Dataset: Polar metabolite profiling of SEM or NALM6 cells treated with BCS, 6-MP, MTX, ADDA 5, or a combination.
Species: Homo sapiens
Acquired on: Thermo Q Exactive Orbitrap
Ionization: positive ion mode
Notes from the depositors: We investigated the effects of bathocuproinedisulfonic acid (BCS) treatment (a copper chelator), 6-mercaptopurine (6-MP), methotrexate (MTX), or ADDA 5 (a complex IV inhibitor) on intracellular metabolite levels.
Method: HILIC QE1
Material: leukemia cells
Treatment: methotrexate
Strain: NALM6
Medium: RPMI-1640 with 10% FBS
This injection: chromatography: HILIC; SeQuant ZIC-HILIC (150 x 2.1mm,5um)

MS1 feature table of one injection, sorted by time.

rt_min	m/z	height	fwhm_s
4.18	790.621	7.7e4	10
4.18	133.079	7.2e4	27
4.20	185.055	3.5e5	18
4.20	244.081	3.0e5	45
4.20	274.103	1.6e5	62
4.20	544.031	1.4e5	22
4.20	258.060	8.6e4	13
4.20	158.081	7.0e4	13
4.23	226.071	1.3e5	78
4.23	150.026	8.2e4	38
4.26	99.055	5.8e5	10
4.26	791.966	4.5e5	5
4.26	158.044	2.3e5	13
4.26	152.016	1.6e5	150
4.26	96.068	1.5e5	19
4.26	120.055	1.4e5	24
4.26	152.058	1.3e5	33
4.26	105.044	1.3e5	16
4.26	628.993	1.2e5	30
4.26	113.034	1.1e5	48
4.26	121.063	1.1e5	24
4.26	82.048	1.1e5	22
4.26	174.127	9.9e4	53
4.26	84.063	9.6e4	32
4.26	202.180	7.9e4	14
4.28	395.994	1.0e6	13
4.28	165.065	7.6e5	33
4.28	413.021	6.4e5	8
4.28	123.055	6.2e5	30
4.28	202.016	5.1e5	6
4.28	73.076	4.8e5	8
4.28	225.069	4.8e5	10
4.28	136.039	4.4e5	115
4.28	612.998	4.4e5	6
4.28	304.051	3.2e5	10
4.28	382.016	1.6e5	8
4.28	182.044	1.5e5	46
4.28	140.016	1.3e5	22
4.28	453.016	1.2e5	14
4.28	183.040	1.1e5	25
4.28	170.092	9.2e4	11
4.28	127.086	9.1e4	16
4.28	199.144	8.4e4	16
4.28	210.087	7.9e4	14
4.28	159.157	7.4e4	21
4.31	124.063	7.7e5	19
4.34	414.034	2.0e5	56
4.34	290.240	1.5e5	56
4.34	109.052	1.3e5	10
4.34	212.072	1.1e5	8
4.34	213.159	1.0e5	14
4.34	227.183	9.7e4	16
4.36	202.094	3.1e5	25
4.36	204.123	2.3e5	17
4.36	396.998	1.8e5	24
4.36	316.102	1.3e5	48
4.36	212.164	8.2e4	16
4.39	229.199	1.2e5	104
4.39	228.232	1.2e5	76
4.39	330.081	1.1e5	19
4.39	251.102	8.4e4	18
4.39	186.088	8.3e4	22
4.39	257.022	8.2e4	17
4.42	148.087	2.6e5	11
4.42	413.982	2.0e5	56
4.42	270.315	1.7e5	38
4.42	76.039	1.6e5	11
4.42	813.974	9.6e4	29
4.42	393.290	6.2e4	13
4.44	202.071	9.7e5	25
4.44	82.052	9.2e5	8
4.44	124.050	4.9e5	30
4.44	175.071	1.0e5	32
4.44	157.133	7.5e4	11
4.47	140.081	5.5e5	46
4.47	124.094	3.6e5	14
4.47	294.054	1.4e5	32
4.47	124.073	1.4e5	25
4.47	85.076	1.1e5	11
4.47	156.084	1.1e5	30
4.47	282.054	1.1e5	11
4.47	349.978	1.0e5	17
4.47	227.077	9.5e4	11
4.47	138.122	9.2e4	10
4.47	103.039	8.0e4	10
4.47	172.133	7.6e4	11
4.50	275.123	5.1e5	25
4.50	124.123	4.2e5	30
4.50	227.048	4.0e5	14
4.50	205.090	2.9e5	17
4.50	97.076	1.8e5	8
4.50	124.102	1.6e5	19
4.50	479.031	1.3e5	14
4.50	124.099	1.2e5	10
4.50	165.029	9.3e4	13
4.50	174.089	8.7e4	17
4.50	292.113	8.2e4	21
4.50	283.092	7.2e4	16
4.52	209.092	1.5e5	64
4.52	189.087	1.0e5	33
4.52	142.086	5.7e4	10
4.55	123.447	9.1e4	11
4.57	187.180	2.3e5	13
4.57	84.064	1.3e5	88
4.57	317.134	8.3e4	27
4.60	158.190	1.2e5	21
4.63	266.088	2.3e5	22
4.63	151.050	1.4e5	94
4.63	87.055	1.4e5	14
4.63	398.010	1.3e5	37
4.63	453.016	1.3e5	13
4.63	214.180	7.0e4	11
4.65	364.989	1.0e6	8
4.65	184.006	9.1e5	6
4.65	196.119	7.1e5	26
4.65	178.108	7.0e5	26
4.65	73.076	6.4e5	5
4.65	367.005	6.4e5	8
4.65	202.108	6.1e5	18
4.65	406.015	5.0e5	10
4.65	319.020	4.5e5	6
4.65	351.010	4.5e5	8
4.65	304.051	4.3e5	6
4.65	161.082	4.2e5	18
4.65	202.016	4.1e5	8
4.65	382.999	3.7e5	6
4.65	225.069	3.7e5	11
4.65	122.006	3.5e5	5
4.65	153.042	3.4e5	8
4.65	197.103	2.9e5	11
4.65	565.998	2.8e5	6
4.65	352.017	2.7e5	10
4.65	335.015	2.2e5	11
4.65	382.015	1.8e5	26
4.65	348.994	1.8e5	5
4.65	410.010	1.7e5	5
4.65	191.027	1.7e5	6
4.65	195.135	1.7e5	22
4.65	140.016	1.6e5	10
4.65	346.979	1.5e5	19
4.65	89.071	1.4e5	48
4.65	532.011	1.3e5	27
4.65	123.100	1.1e5	16
4.65	170.044	9.9e4	24
4.68	107.060	8.9e5	6
4.68	378.968	8.4e5	68
4.68	139.073	5.0e5	11
4.68	124.096	4.3e5	21
4.68	167.045	3.0e5	19
4.68	152.034	2.8e5	99
4.68	80.049	2.3e5	19
4.68	96.068	2.1e5	11
4.68	99.068	2.0e5	43
4.68	430.000	1.8e5	43
4.68	121.063	1.6e5	21
4.68	135.080	1.4e5	139
4.68	264.107	1.2e5	29
4.68	196.006	1.2e5	129
4.68	97.039	1.1e5	14
4.68	237.163	1.1e5	43
4.68	131.085	9.6e4	35
4.71	144.982	5.8e5	26
4.71	124.051	2.7e5	19
4.71	146.980	2.4e5	32
4.73	359.108	9.9e5	11
4.73	366.075	9.7e5	6
4.73	385.069	8.3e5	14
4.73	301.048	6.5e5	21
4.73	384.085	6.1e5	8
4.73	323.087	5.7e5	6
4.73	358.124	5.3e5	16
4.73	454.054	4.7e5	10
4.73	341.097	4.7e5	11
4.73	385.087	4.6e5	11
4.73	188.055	4.3e5	22
4.73	127.050	4.1e5	11
4.73	398.977	4.0e5	8
4.73	345.086	3.9e5	5
4.73	225.086	3.8e5	18
4.73	348.064	3.6e5	10
4.73	387.103	3.4e5	14
4.73	561.073	3.3e5	11
4.73	317.097	3.1e5	11
4.73	269.076	3.1e5	10
4.73	332.097	3.0e5	11
4.73	522.080	3.0e5	5
4.73	238.082	3.0e5	24
4.73	413.082	2.8e5	6
4.73	550.075	2.6e5	10
4.73	199.983	1.9e5	21
4.73	369.092	1.8e5	29
4.73	356.108	1.6e5	19
4.73	354.081	1.6e5	13
4.73	276.071	1.5e5	27
4.73	357.092	1.5e5	21
4.73	591.084	1.4e5	10
4.73	274.091	1.3e5	65
4.73	329.097	1.2e5	45
4.73	179.045	1.2e5	41
4.73	371.108	1.2e5	13
